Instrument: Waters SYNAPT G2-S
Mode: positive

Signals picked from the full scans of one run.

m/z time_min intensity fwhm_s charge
521.380 10.70 1.3e2 47 -
180.068 10.70 1.3e2 23 -
822.744 10.76 6.5e2 63 -
343.131 10.76 4.7e2 59 -
375.214 10.76 2.7e2 142 -
339.287 10.76 2.1e2 19 -
605.394 10.76 2.0e2 35 -
307.192 10.76 1.9e2 19 -
343.136 10.76 1.9e2 36 -
216.124 10.76 1.6e2 19 -
204.124 10.76 1.2e2 47 -
325.161 10.76 1.1e2 35 -
231.124 10.82 3.5e2 42 -
273.132 10.82 3.4e2 27 -
178.134 10.82 2.6e2 74 -
165.049 10.82 1.5e2 117 -
148.113 10.82 1.4e2 54 -
377.207 10.82 1.2e2 46 -
828.717 10.90 1.1e3 27 -
338.341 10.90 7.5e2 27 -
604.541 10.90 4.2e2 38 -
277.179 10.90 2.2e2 23 -
283.225 10.90 2.0e2 101 -
349.182 10.90 2.0e2 19 -
191.118 10.90 1.9e2 46 -
326.378 10.90 1.8e2 30 -
281.135 10.90 1.5e2 24 -
204.112 10.90 9.2e1 58 -
311.126 10.95 1.3e3 30 -
745.596 10.95 3.8e2 26 -
231.139 10.95 3.1e2 27 -
237.168 10.95 2.0e2 30 -
279.122 10.95 1.9e2 59 -
206.190 10.95 1.9e2 46 -
175.125 10.95 1.6e2 30 -
320.185 10.95 1.4e2 36 -
271.115 10.95 1.4e2 35 -
203.129 11.03 2.8e2 32 -
151.096 11.03 2.4e2 19 -
249.110 11.03 1.2e2 40 -
306.244 11.09 1.5e2 79 -
218.163 11.09 1.2e2 30 -
442.297 11.13 5.6e2 19 -
152.118 11.13 4.2e2 35 -
305.158 11.13 2.6e2 35 -
182.190 11.13 2.5e2 66 -
373.219 11.13 2.5e2 19 -
343.171 11.13 2.4e2 81 -
797.739 11.13 2.1e2 59 -
208.132 11.13 2.0e2 40 -
275.164 11.13 1.4e2 42 -
221.082 11.13 1.4e2 22 -
259.116 11.21 4.3e2 35 -
549.487 11.21 3.0e2 30 -
399.252 11.21 2.3e2 22 -
279.195 11.21 2.2e2 19 -
299.146 11.21 2.2e2 62 -
253.142 11.21 1.5e2 58 -
321.204 11.21 1.4e2 38 -
282.280 11.21 1.2e2 27 -
103.956 11.27 9.7e2 61 -
611.422 11.27 5.0e2 16 -
176.119 11.27 3.4e2 149 -
609.447 11.27 2.6e2 19 -
166.134 11.27 2.4e2 78 -
258.138 11.27 2.2e2 35 -
302.078 11.27 1.6e2 27 -
195.112 11.27 1.2e2 16 -
469.385 11.34 4.3e2 16 -
231.121 11.34 3.7e2 81 -
299.111 11.34 2.8e2 137 -
221.163 11.34 2.5e2 90 -
293.207 11.34 2.3e2 21 -
241.105 11.34 2.1e2 27 -
815.703 11.34 2.0e2 38 -
269.137 11.34 1.9e2 27 -
191.093 11.34 1.8e2 44 -
302.165 11.34 1.7e2 27 -
171.065 11.34 8.9e1 27 -
130.065 11.40 4.8e2 27 -
824.768 11.40 2.0e2 77 -
295.149 11.40 1.5e2 30 -
183.094 11.40 1.4e2 54 -
271.189 11.48 6.1e2 58 -
281.051 11.48 2.8e2 180 -
194.124 11.48 2.1e2 36 -
135.003 11.48 1.4e2 47 -
758.219 11.48 1.2e2 27 -
106.065 11.48 1.1e2 71 -
177.138 11.53 2.8e2 66 -
355.288 11.53 1.8e2 31 -
241.176 11.53 1.6e2 32 -
661.467 11.59 8.4e2 15 -
284.331 11.59 2.5e2 32 -
139.123 11.59 2.3e2 121 -
272.153 11.59 2.1e2 87 -
262.179 11.59 2.0e2 93 -
295.188 11.59 1.9e2 109 -
228.232 11.59 1.7e2 54 -
192.174 11.59 1.4e2 23 -
254.248 11.59 1.2e2 31 -
359.203 11.67 3.2e2 70 -
174.103 11.67 2.1e2 36 -
190.133 11.67 2.0e2 66 -
134.097 11.67 2.0e2 46 -
605.539 11.67 1.8e2 24 -
249.147 11.67 1.4e2 27 -
280.097 11.72 2.9e2 42 -
305.155 11.72 2.6e2 62 -
277.104 11.72 2.4e2 54 -
195.125 11.72 2.4e2 50 -
207.110 11.72 1.8e2 16 -
829.704 11.72 1.7e2 44 -
249.187 11.72 1.6e2 51 -
332.212 11.72 1.5e2 42 -
124.076 11.72 1.5e2 32 -
181.096 11.72 1.3e2 40 -
179.092 11.72 1.3e2 40 -
823.763 11.80 4.4e2 34 -
457.344 11.80 2.9e2 31 -
261.147 11.80 2.8e2 31 -
206.129 11.80 2.7e2 50 -
277.143 11.80 2.2e2 62 -
277.176 11.80 2.1e2 69 -
135.092 11.80 1.9e2 93 -
204.124 11.80 1.8e2 19 -
299.184 11.80 1.7e2 67 -
523.469 11.80 1.7e2 36 -
192.139 11.80 1.6e2 30 -
237.171 11.80 1.5e2 58 -
159.099 11.80 1.3e2 46 -
178.098 11.80 1.3e2 27 -
144.081 11.86 5.2e2 32 -
164.106 11.86 2.3e2 132 -
323.147 11.86 2.2e2 27 -
201.113 11.86 1.9e2 51 -
824.755 11.86 1.7e2 27 -
172.112 11.86 1.6e2 66 -
181.133 11.86 1.3e2 35 -
829.727 11.94 4.1e2 23 -
469.329 11.94 3.0e2 22 -
184.112 11.94 2.8e2 22 -
166.108 11.94 2.6e2 35 -
269.136 11.94 2.5e2 32 -
250.178 11.94 2.0e2 19 -
183.113 11.94 1.4e2 93 -
325.162 11.94 1.3e2 15 -
425.134 11.99 2.9e2 35 -
147.091 11.99 2.7e2 82 -
579.528 11.99 2.7e2 70 -
669.461 11.99 2.6e2 23 -
165.138 11.99 2.2e2 104 -
126.086 11.99 1.9e2 48 -
137.072 11.99 1.9e2 79 -
368.424 11.99 1.7e2 62 -
357.147 12.05 1.3e3 35 1
843.690 12.05 3.7e2 58 -
399.249 12.05 2.7e2 50 -
188.117 12.05 1.9e2 82 -
120.081 12.05 1.9e2 35 -
166.112 12.05 1.5e2 30 -
309.204 12.12 3.7e2 30 -
259.154 12.12 2.2e2 50 -
102.129 12.12 2.1e2 35 -
178.134 12.12 1.9e2 71 -
199.095 12.12 1.8e2 82 -
121.076 12.12 1.3e2 34 -
355.069 12.17 5.0e2 27 -
191.130 12.17 2.9e2 59 -
325.200 12.17 2.3e2 87 -
130.160 12.17 2.2e2 172 -
796.727 12.17 2.2e2 43 -
336.129 12.17 2.1e2 16 -
192.113 12.17 2.1e2 109 -
326.377 12.17 1.9e2 98 -
200.237 12.17 1.8e2 79 -
180.080 12.17 1.8e2 19 -
311.218 12.17 1.7e2 47 -
167.091 12.17 1.4e2 51 -
234.222 12.17 1.4e2 35 -
167.102 12.17 1.3e2 27 -
172.152 12.17 1.2e2 19 -
220.206 12.17 1.2e2 51 -
373.122 12.17 1.2e2 42 -
162.103 12.25 4.9e2 54 -
289.157 12.25 3.3e2 35 -
329.156 12.25 2.7e2 51 -
280.095 12.25 2.2e2 32 -
311.262 12.25 1.8e2 32 -
341.020 12.25 1.6e2 59 -
167.079 12.25 1.6e2 71 -
833.244 12.25 1.0e2 30 -
354.285 12.31 5.4e2 90 -
125.108 12.31 3.9e2 67 -
274.171 12.31 3.9e2 27 -
745.595 12.31 3.6e2 34 1
207.111 12.31 2.8e2 68 -
361.147 12.31 2.5e2 24 -
299.146 12.31 2.0e2 71 -
772.613 12.31 1.7e2 36 -
675.518 12.31 9.5e1 16 -
317.123 12.38 5.2e2 24 -
823.756 12.38 5.1e2 117 -
136.087 12.38 3.4e2 62 -
194.130 12.38 2.4e2 54 -
299.109 12.38 2.3e2 55 -
389.250 12.38 2.2e2 62 -
291.157 12.38 1.4e2 36 -
263.198 12.38 1.2e2 15 -
101.071 12.38 1.2e2 62 -
191.094 12.38 8.8e1 39 -
717.560 12.44 1.8e2 62 -
605.535 12.44 1.8e2 55 -
369.296 12.44 1.8e2 35 -
457.350 12.44 1.8e2 54 -
758.221 12.44 1.5e2 40 -
136.076 12.44 1.4e2 24 -
355.154 12.50 5.0e2 15 -
187.095 12.50 4.6e2 67 -
305.157 12.50 3.4e2 19 -
126.078 12.50 3.1e2 79 -
393.302 12.50 3.0e2 66 -
231.131 12.50 2.4e2 16 -
203.130 12.50 2.4e2 39 -
248.168 12.50 1.8e2 69 -
361.246 12.50 1.8e2 79 -
221.165 12.50 1.7e2 23 -
179.118 12.58 2.8e2 109 -
232.169 12.58 2.6e2 34 -
259.151 12.58 1.7e2 62 -
110.061 12.58 1.2e2 27 -
329.196 12.63 2.6e2 39 -
309.168 12.63 2.3e2 74 -
274.168 12.63 2.2e2 16 -
307.191 12.63 2.0e2 27 -
183.112 12.63 1.8e2 39 -
161.107 12.63 1.6e2 39 -
164.083 12.63 1.3e2 34 -
745.582 12.63 1.2e2 40 -
828.725 12.71 6.3e2 31 -
231.121 12.71 5.1e2 52 -
802.703 12.71 3.6e2 31 -
689.497 12.71 2.6e2 27 -
265.143 12.71 2.1e2 74 -
237.167 12.71 1.9e2 36 -
177.103 12.71 1.8e2 31 -
181.096 12.71 1.7e2 27 -
168.113 12.71 1.6e2 36 -
345.188 12.71 1.2e2 44 -
663.451 12.77 1.1e3 16 -
261.134 12.77 5.4e2 36 -
150.103 12.77 4.5e2 103 -
114.091 12.77 3.1e2 31 -
165.102 12.77 2.8e2 118 -
174.102 12.77 1.8e2 67 -
271.116 12.77 1.2e2 19 -
180.068 12.77 1.1e2 52 -
218.109 12.84 6.2e2 94 -
258.280 12.84 3.3e2 98 -
373.218 12.84 3.3e2 48 -
483.178 12.84 2.4e2 23 -
118.065 12.84 1.9e2 82 -
152.108 12.84 1.9e2 39 -
180.102 12.84 1.8e2 105 -
162.129 12.84 1.5e2 52 -
283.224 12.84 1.5e2 55 -
832.233 12.84 1.4e2 32 -
299.185 12.84 1.4e2 32 -
181.109 12.84 1.3e2 47 -
114.092 12.90 3.0e2 59 -
329.192 12.90 2.5e2 63 -
304.301 12.90 2.3e2 40 -
156.081 12.90 2.2e2 156 -
191.105 12.90 1.9e2 44 -
237.171 12.90 1.6e2 19 -
171.149 12.96 1.3e3 216 -
136.112 12.96 6.5e2 90 -
343.174 12.96 2.9e2 48 -
175.085 12.96 2.4e2 90 -
206.129 12.96 2.2e2 27 -
123.100 12.96 1.8e2 93 -
445.223 13.03 4.7e2 19 -
162.104 13.03 4.1e2 36 -
251.126 13.03 3.4e2 23 -
152.118 13.03 3.3e2 74 -
368.426 13.03 2.6e2 27 -
175.123 13.03 2.0e2 66 -
299.161 13.03 1.5e2 23 -
267.158 13.03 1.3e2 24 -
137.107 13.09 5.3e2 71 -
151.087 13.09 3.0e2 16 -
501.375 13.09 2.0e2 52 -
124.076 13.09 1.7e2 31 -
150.066 13.09 1.3e2 19 -
355.283 13.17 4.4e2 16 -
257.100 13.17 2.5e2 23 -
235.131 13.17 2.5e2 47 -
291.193 13.17 2.0e2 31 -
269.137 13.17 1.9e2 47 -
122.071 13.17 1.9e2 129 -
132.081 13.17 1.5e2 58 -
604.547 13.17 1.4e2 31 -
360.244 13.22 9.2e2 136 -
335.125 13.22 8.9e2 51 -
271.150 13.22 8.7e2 31 -
301.162 13.22 8.6e2 82 -
301.141 13.22 8.0e2 16 -
315.176 13.22 7.6e2 47 -
331.209 13.22 6.9e2 20 -
178.123 13.22 4.3e2 13 -
350.253 13.22 4.2e2 13 -
120.081 13.22 1.9e2 39 -
339.158 13.30 1.7e3 15 -
216.923 13.30 1.6e3 15 -
301.073 13.30 9.3e2 23 -
341.266 13.30 5.5e2 20 -
107.967 13.30 5.4e2 23 -
255.120 13.30 4.5e2 20 -
815.705 13.30 4.4e2 20 -
193.134 13.30 2.8e2 35 -
148.087 13.36 1.7e3 15 -
213.111 13.36 1.6e3 23 -
103.956 13.36 1.6e3 40 -
144.983 13.36 1.2e3 33 -
146.981 13.36 6.0e2 33 -
121.040 13.36 4.8e2 36 -
814.645 13.36 2.3e2 33 -
231.908 13.42 1.7e3 12 -
143.981 13.42 1.7e3 12 -
230.890 13.42 1.7e3 44 -
204.889 13.42 1.6e3 16 -
160.950 13.42 1.5e3 12 -
133.064 13.42 1.3e3 28 -
156.890 13.42 1.1e3 20 -
130.933 13.42 9.9e2 12 -
105.954 13.42 9.5e2 36 -
186.923 13.42 8.7e2 12 -
134.942 13.42 7.0e2 28 -
140.961 13.42 6.5e2 12 -
184.885 13.42 4.6e2 25 -
226.158 13.42 1.7e2 49 -
122.964 13.50 1.3e3 20 -
109.970 13.50 7.1e2 21 -
104.009 13.50 4.0e2 44 -
154.990 13.56 2.9e2 39 -
112.980 13.56 2.8e2 36 -
315.842 13.56 2.2e2 21 -
138.964 13.64 1.2e3 47 -
116.975 13.64 1.1e3 44 -
239.958 13.69 5.9e2 36 -
160.965 13.69 4.5e2 39 -
115.979 13.69 4.1e2 28 -
139.964 13.69 3.7e2 44 -
280.983 13.69 3.5e2 16 -
212.920 13.69 2.7e2 75 -
111.968 13.77 1.1e3 41 -
192.922 13.77 6.3e2 20 -
206.949 13.77 4.2e2 24 -
201.927 13.77 4.0e2 52 -
280.871 13.77 3.8e2 41 -
176.934 13.77 3.2e2 20 -
100.932 13.77 2.9e2 59 -
246.861 13.77 2.4e2 47 -
185.893 13.77 2.4e2 60 -
142.966 13.83 1.8e3 55 -
247.892 13.83 8.5e2 31 -
131.951 13.83 8.0e2 55 -
135.993 13.83 7.2e2 28 -
192.931 13.83 6.2e2 34 -
347.815 13.83 4.5e2 20 -
263.871 13.83 4.0e2 28 -
242.883 13.83 3.4e2 44 -
331.845 13.83 3.4e2 47 -
258.886 13.83 3.3e2 32 -
361.819 13.83 2.8e2 51 -
103.008 13.83 2.8e2 36 -
183.933 13.83 2.7e2 60 -
257.970 13.83 2.4e2 31 -
130.978 13.83 1.8e2 47 -
172.977 13.88 9.0e2 47 -
266.914 13.88 7.8e2 52 -
101.940 13.88 6.8e2 55 -
276.884 13.88 5.4e2 63 -
128.971 13.88 4.0e2 36 -
162.938 13.88 3.9e2 36 -
213.889 13.88 3.7e2 31 -
174.934 13.88 2.7e2 24 -
233.878 13.88 2.7e2 43 -
355.805 13.88 2.5e2 15 -
408.856 13.88 2.5e2 34 -
289.859 13.88 2.4e2 31 -
295.868 13.88 2.2e2 20 -
251.869 13.88 2.2e2 36 -
261.920 13.88 2.1e2 63 -
258.365 13.88 1.7e2 31 -
220.925 13.88 1.6e2 43 -
149.907 13.96 1.2e3 70 -
188.938 13.96 8.6e2 47 -
124.956 13.96 6.2e2 67 -
234.863 13.96 5.8e2 39 -
